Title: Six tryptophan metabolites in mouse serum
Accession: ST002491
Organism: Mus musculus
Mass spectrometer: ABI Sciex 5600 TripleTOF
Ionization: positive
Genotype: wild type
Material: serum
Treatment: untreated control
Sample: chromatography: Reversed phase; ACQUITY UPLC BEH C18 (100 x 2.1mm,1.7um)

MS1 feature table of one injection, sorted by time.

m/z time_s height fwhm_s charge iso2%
84.9592 223 4.0e2 271 - -
161.0960 223 2.4e2 14 - -
199.0569 223 1.7e2 21 - -
389.2504 226 1.2e3 14 - -
367.2683 226 1.1e3 17 - -
447.2939 226 6.2e2 24 - -
56.0123 226 5.2e2 14 - -
413.2640 226 4.5e2 17 - -
128.9697 226 3.3e2 21 - -
124.9658 228 8.7e2 12 - -
96.9604 228 6.0e2 551 - -
115.0757 228 4.8e2 7 - -
61.0071 228 2.2e2 145 - -
309.2267 231 6.5e2 29 - -
467.3222 231 4.0e2 52 - -
155.0017 233 2.7e2 7 - -
55.9339 233 2.4e2 219 - -
171.9944 233 1.7e2 14 - -
149.0214 233 1.7e2 19 - -
193.0829 233 1.7e2 21 - -
113.9629 235 7.0e2 292 - -
163.0340 235 5.7e2 7 - -
304.1509 238 1.3e3 7 1 -
358.1997 238 1.3e2 17 - -
239.0885 242 1.5e3 10 - -
199.0942 242 1.2e3 12 - -
239.1492 242 4.3e2 14 - -
163.0750 242 2.5e2 14 - -
295.0893 242 2.0e2 21 - -
225.0734 242 2.0e2 19 - -
234.9479 242 1.5e2 17 - -
129.0519 242 9.5e1 14 - -
83.9395 242 5.2e1 14 - -
570.3851 245 2.5e2 21 - -
194.1175 245 2.4e2 31 - -
533.3294 245 2.1e2 12 - -
98.9840 245 2.0e2 55 - -
476.2890 245 1.9e2 24 - -
512.3523 245 1.8e2 19 - -
484.3522 245 1.8e2 52 - -
184.9853 245 1.7e2 21 - -
330.1985 245 1.7e2 14 - -
313.9064 245 1.6e2 14 - -
172.9560 245 1.2e2 52 - -
185.1147 245 1.2e2 14 - -
69.0111 245 8.0e1 14 - -
111.0097 245 7.2e1 12 - -
308.0893 247 3.6e2 29 - -
821.8638 247 3.1e2 10 - -
369.1977 247 2.5e2 19 - -
426.3118 247 2.2e2 12 - -
503.3184 247 2.0e2 43 - -
376.1706 247 1.9e2 14 - -
223.9887 247 1.5e2 14 - -
164.9198 247 1.1e2 19 - -
156.0409 247 7.6e1 19 - -
318.1661 250 4.2e2 12 - -
373.0992 250 1.4e2 31 - -
371.3140 250 7.4e1 45 - -
190.0495 252 1.0e3 12 - -
255.1205 252 3.7e2 114 - -
547.3462 252 3.4e2 19 - -
139.0748 252 2.8e2 19 - -
511.3479 252 2.6e2 24 - -
244.1199 252 2.5e2 19 - -
287.1474 252 1.9e2 45 - -
289.1997 252 1.9e2 14 - -
201.0732 252 1.6e2 29 - -
258.1396 252 1.3e2 62 - -
605.3917 252 1.2e2 24 - -
73.9442 252 1.0e2 43 - -
281.0525 252 9.9e1 21 - -
269.1002 252 9.3e1 14 - -
100.9564 252 6.8e1 26 - -
151.0751 254 2.2e3 7 - -
123.0797 254 1.9e3 14 - -
187.0964 254 1.5e3 19 - -
144.0639 254 3.2e2 10 - -
392.2867 254 2.8e2 12 - -
181.0837 254 2.8e2 21 - -
253.9785 254 2.6e2 10 - -
437.2761 254 2.3e2 7 - -
410.2807 254 1.7e2 14 - -
368.2704 254 1.6e2 36 - -
575.3410 254 1.3e2 19 - -
414.2704 254 1.1e2 33 - -
281.1130 257 1.4e3 14 - -
359.1294 257 1.2e3 10 - -
330.1945 257 4.1e2 7 - -
286.1385 257 4.0e2 29 - -
218.9702 257 3.9e2 10 - -
251.1861 257 3.2e2 29 - -
821.3700 257 2.9e2 31 - -
505.3356 257 2.8e2 55 - -
336.1284 257 2.6e2 17 - -
299.1103 257 2.2e2 21 - -
131.9672 257 1.8e2 19 - -
56.9643 257 1.8e2 36 - -
187.9239 257 1.8e2 29 - -
53.8440 257 1.7e2 105 - -
275.1651 257 1.7e2 43 - -
279.0920 257 1.6e2 21 - -
167.0682 257 1.5e2 24 - -
110.9597 257 1.5e2 26 - -
316.1819 257 1.5e2 33 - -
172.9776 257 1.3e2 40 - -
120.9680 257 1.2e2 31 - -
239.2364 257 1.1e2 26 - -
114.0910 259 3.7e2 17 - -
155.0695 261 8.5e2 10 - -
141.0907 261 5.3e2 21 - -
81.0694 261 2.0e2 14 - -
173.0801 264 1.8e3 10 - -
201.1097 264 7.1e2 10 - -
140.0676 264 6.2e2 24 - -
426.1984 264 5.6e2 7 - -
305.1597 264 2.9e2 19 - -
319.1382 264 1.6e2 10 - -
87.0433 264 1.4e2 24 - -
210.9285 264 1.2e2 29 - -
512.3432 264 1.0e2 17 - -
484.1141 264 9.8e1 17 - -
112.9553 266 1.2e3 247 - -
182.0782 266 6.3e2 14 - -
473.2694 266 2.7e2 14 - -
160.0962 266 2.6e2 12 - -
302.1659 266 1.9e2 38 - -
314.1644 266 1.5e2 14 - -
249.1816 266 1.5e2 24 - -
382.2821 266 1.4e2 29 - -
374.2225 266 1.4e2 24 - -
139.9624 266 1.4e2 38 - -
327.1458 266 1.3e2 26 - -
181.9255 266 1.2e2 19 - -
412.2908 266 1.1e2 17 - -
403.2294 266 1.1e2 14 - -
129.0519 266 9.8e1 17 - -
156.0411 266 9.0e1 26 - -
255.0839 266 8.8e1 12 - -
185.1153 266 7.1e1 14 - -
111.0097 266 6.8e1 12 - -
62.0234 266 6.4e1 17 - -
89.9393 269 3.1e2 423 - -
183.0988 269 1.6e2 17 - -
177.9481 269 1.1e2 26 - -
155.1063 269 1.0e2 17 - -
173.1175 269 5.9e1 17 - -
55.0076 271 2.8e2 90 - -
316.1771 271 2.6e2 10 - -
126.9643 271 1.5e2 24 - -
293.8540 271 1.0e2 24 - -
164.9209 271 8.0e1 14 - -
233.0777 271 5.8e1 12 - -
258.2507 273 5.7e1 17 - -
365.0848 276 7.8e2 17 1 -
360.1303 276 2.2e2 10 - -
153.0909 276 2.0e2 17 - -
352.2372 276 1.3e2 38 - -
121.0643 276 1.1e2 17 - -
171.1008 276 9.7e1 17 - -
215.0177 276 9.2e1 29 - -
303.8841 276 8.6e1 19 - -
139.9850 276 5.0e1 14 - -
213.0733 278 1.3e3 7 - -
173.0795 278 6.0e2 7 - -
133.0509 278 2.3e2 12 - -
251.9653 278 1.8e2 12 - -
512.3475 278 1.8e2 48 - -
289.1259 278 1.7e2 50 - -
193.9251 278 1.5e2 26 - -
289.2017 278 1.4e2 33 - -
301.0761 278 1.0e2 19 - -
241.8838 278 9.8e1 26 - -
99.9682 278 6.8e1 24 - -
113.0595 278 6.2e1 21 - -
257.9812 280 1.0e3 10 - -
292.9908 280 9.8e2 10 - -
308.9640 280 9.2e2 12 - -
232.9770 280 6.7e2 12 1 -
134.0597 280 5.9e2 12 - -
132.0440 280 5.8e2 12 - -
277.0138 280 4.6e2 12 - -
308.0872 280 3.0e2 36 - -
418.2493 280 3.0e2 14 - -
460.2578 280 2.4e2 12 - -
269.1007 280 2.1e2 10 - -
287.0793 280 2.1e2 10 - -
384.3002 280 1.9e2 14 - -
347.2428 280 1.8e2 14 - -
84.9936 280 1.5e2 10 - -
59.0489 280 1.5e2 114 - -
182.9854 280 1.5e2 52 - -
89.5067 280 1.4e2 14 - -
468.3238 280 1.3e2 26 - -
324.2370 280 1.3e2 14 - -
200.0963 280 1.3e2 29 - -
185.9234 280 1.3e2 29 - -
229.1047 280 8.4e1 14 - -
90.5062 280 7.0e1 29 - -
305.1577 283 1.9e3 10 - -
360.2058 283 1.4e2 17 - -
390.1872 285 8.6e2 7 - -
182.0792 290 8.9e2 7 - -
130.1586 290 3.7e2 10 - -
496.3386 290 1.9e2 38 - -
302.1671 290 1.7e2 19 - -
341.0954 290 1.5e2 14 - -
344.1774 290 1.4e2 38 - -
348.0733 290 1.4e2 26 - -
315.1439 290 1.1e2 40 - -
171.0632 290 9.3e1 52 - -
64.0027 290 7.4e1 24 - -
377.1456 292 1.5e3 10 - -
253.1044 292 9.0e2 14 - -
371.2054 292 3.6e2 14 - -
156.9653 292 3.0e2 112 - -
254.1064 292 2.9e2 12 - -
503.2833 292 2.8e2 19 - -
396.2622 292 2.4e2 10 - -
459.2584 292 2.3e2 48 - -
563.3765 292 2.2e2 10 - -
116.0705 292 2.2e2 45 - -
541.3943 292 1.9e2 59 - -
432.2644 292 1.7e2 43 - -
373.1805 292 1.7e2 17 - -
490.3057 292 1.6e2 19 - -
144.9835 292 1.5e2 24 - -
155.1058 292 1.5e2 10 - -
149.0230 292 1.4e2 95 - -
119.0873 292 1.2e2 14 - -
69.0121 292 1.1e2 45 - -
77.9984 292 9.4e1 76 - -
184.9239 292 8.1e1 14 - -
321.1662 295 1.5e3 12 - -
115.0745 295 3.5e2 10 - -
232.0031 295 2.4e2 14 - -
137.0955 295 2.1e2 19 - -
501.2644 295 1.9e2 14 - -
56.0493 295 8.0e1 74 - -
495.3141 297 1.1e2 29 - -
213.1098 299 1.3e3 83 1 -
424.1727 299 4.8e2 7 - -
195.1008 299 3.2e2 19 - -
511.0538 299 2.4e2 26 - -
235.1661 299 2.1e2 21 - -
274.1706 299 1.8e2 36 - -
439.1011 299 1.6e2 43 - -
161.9704 299 1.6e2 14 - -
345.1893 299 1.5e2 19 - -
591.3718 299 1.3e2 26 - -
234.9473 299 1.1e2 43 - -
357.1536 299 9.8e1 29 - -
62.0233 299 9.6e1 31 - -
138.9713 299 8.9e1 83 - -
211.0941 302 1.3e3 10 - -
144.1013 302 8.0e2 7 - -
372.1000 302 4.2e2 14 - -
445.2773 302 3.0e2 67 - -
453.3066 302 2.9e2 109 - -
153.0903 302 2.8e2 10 - -
125.9856 302 2.7e2 81 - -
249.1809 302 2.2e2 10 - -
213.0335 302 2.2e2 7 - -
583.4077 302 2.0e2 45 - -
229.1017 302 1.9e2 19 - -
393.2957 302 1.9e2 57 - -
126.9653 302 1.7e2 40 - -
347.2442 302 1.6e2 19 - -
153.0524 302 1.6e2 81 - -
123.9638 302 1.5e2 12 - -
221.1527 302 1.4e2 19 - -
216.1286 302 1.4e2 81 - -
279.1799 302 1.3e2 71 - -
85.9409 302 1.1e2 17 - -
241.8858 302 9.9e1 17 - -
301.1395 302 9.2e1 14 - -
335.1276 304 2.1e3 10 - -
268.1527 304 4.1e2 10 - -
221.0797 304 9.4e1 19 - -
161.0121 304 6.7e1 29 - -
257.0996 307 1.4e3 14 - -
217.1067 307 1.4e3 12 - -
68.9930 307 2.8e2 140 - -
605.3879 307 9.8e1 26 - -
100.9562 307 8.3e1 31 - -
332.2154 309 4.2e2 12 - -
372.1582 311 1.2e3 12 - -
257.2485 311 3.3e2 14 - -
358.1962 311 2.3e2 21 - -
215.0910 311 2.0e2 17 - -
419.3173 311 1.3e2 26 - -
145.9535 311 8.6e1 10 - -
182.9857 311 8.3e1 14 - -
316.1788 314 6.1e2 10 - -
207.0634 314 3.4e2 21 - -
402.2178 314 2.8e2 7 - -
372.1039 314 1.8e2 116 - -
426.3110 314 1.7e2 74 - -
279.0905 314 1.5e2 24 - -
177.9482 314 1.4e2 21 - -
241.1418 314 1.2e2 17 - -
167.0690 314 1.2e2 36 - -
303.8851 314 1.0e2 21 - -
414.2695 314 7.0e1 17 - -
148.9327 314 7.0e1 29 - -
231.0605 316 1.0e3 7 - -
232.1549 316 9.6e2 7 - -
141.0909 316 6.3e2 14 - -
204.1237 316 2.5e2 12 - -
175.0342 318 1.9e2 12 - -
267.1235 318 1.6e2 21 - -
431.2226 318 1.3e2 14 - -
445.1231 318 1.3e2 12 - -
191.0663 318 1.2e2 24 - -
373.1033 318 1.2e2 14 - -
80.0497 318 1.0e2 31 - -
396.2662 318 1.0e2 19 - -
423.2206 321 3.4e2 17 - -
249.1853 321 1.1e2 14 - -
281.1027 321 9.1e1 26 - -
188.0738 323 1.3e3 7 - -
299.0459 323 8.4e2 19 - -
114.0909 323 6.3e2 21 - -
249.0720 323 3.9e2 14 - -
279.0946 323 2.8e2 14 - -
101.0588 323 2.7e2 10 - -
313.1430 323 2.5e2 31 - -
235.0943 323 2.3e2 10 - -
569.3917 323 2.2e2 24 - -
195.9121 323 2.1e2 69 - -
287.1444 323 2.0e2 38 - -
308.0884 323 1.9e2 26 - -
352.2345 323 1.8e2 21 - -
171.9928 323 1.7e2 40 - -
287.1065 323 1.6e2 14 - -
473.2719 323 1.6e2 24 - -
139.9626 323 1.5e2 29 - -
627.4294 323 1.2e2 19 - -
151.0372 323 1.2e2 14 - -
129.0532 323 1.2e2 19 - -
301.0780 323 1.1e2 14 - -
442.3343 323 1.0e2 19 - -
69.9931 323 9.8e1 21 - -
158.1544 323 9.1e1 14 - -
319.1731 326 2.0e3 10 - -
330.1955 326 2.0e2 24 - -
145.9293 326 1.8e2 114 - -
368.2688 326 1.7e2 24 - -
112.0063 326 1.1e2 76 - -
583.4062 328 1.1e2 10 - -
241.1046 330 1.1e3 10 - -
183.1017 330 5.1e2 7 - -
388.2239 330 3.6e2 14 - -
229.1049 330 1.5e2 21 - -
119.0858 330 1.4e2 12 - -
181.0850 330 7.6e1 14 - -
155.1060 330 7.2e1 19 - -
194.0809 333 1.2e3 7 - -
467.2480 333 5.8e2 14 - -
91.0540 333 1.7e2 10 - -
820.8732 333 1.4e2 14 - -
346.1987 335 5.4e2 14 - -
283.1174 337 6.1e2 12 - -
393.2948 337 4.1e2 29 - -
128.9504 337 3.5e2 240 - -
269.1355 337 2.8e2 17 - -
533.3303 337 2.6e2 19 - -
289.1975 337 2.5e2 10 - -
410.2799 337 2.2e2 14 - -
115.9628 337 1.9e2 48 - -
275.1639 337 1.7e2 21 - -
412.2954 337 1.6e2 19 - -
200.0977 337 1.5e2 24 - -
69.0107 337 1.4e2 19 - -
155.0029 337 1.3e2 19 - -
82.0135 337 1.2e2 74 - -
182.9851 337 1.2e2 14 - -
187.9246 337 9.4e1 19 - -
91.0130 337 7.6e1 12 - -
258.0193 340 2.1e3 10 - -
141.0910 340 1.8e3 10 - -
151.0752 340 1.5e3 10 - -
95.0856 340 8.8e2 12 - -
417.2438 340 4.9e2 40 - -
401.2156 340 4.4e2 43 - -
390.2555 340 1.3e2 83 - -
271.1157 342 1.4e3 12 - -
114.9705 342 2.8e2 10 - -
525.3652 342 2.7e2 14 - -
98.9609 342 2.0e2 26 - -
315.1416 342 1.4e2 14 - -
185.1155 342 1.2e2 14 - -
267.1806 345 6.5e2 12 - -
771.2939 347 8.1e2 14 2 -
302.1966 347 6.3e2 17 - -
371.2060 347 5.1e2 21 - -
425.3114 347 4.3e2 43 - -
468.3272 347 2.1e2 38 - -
227.1275 349 1.4e3 19 - -
316.0614 349 5.0e2 19 - -
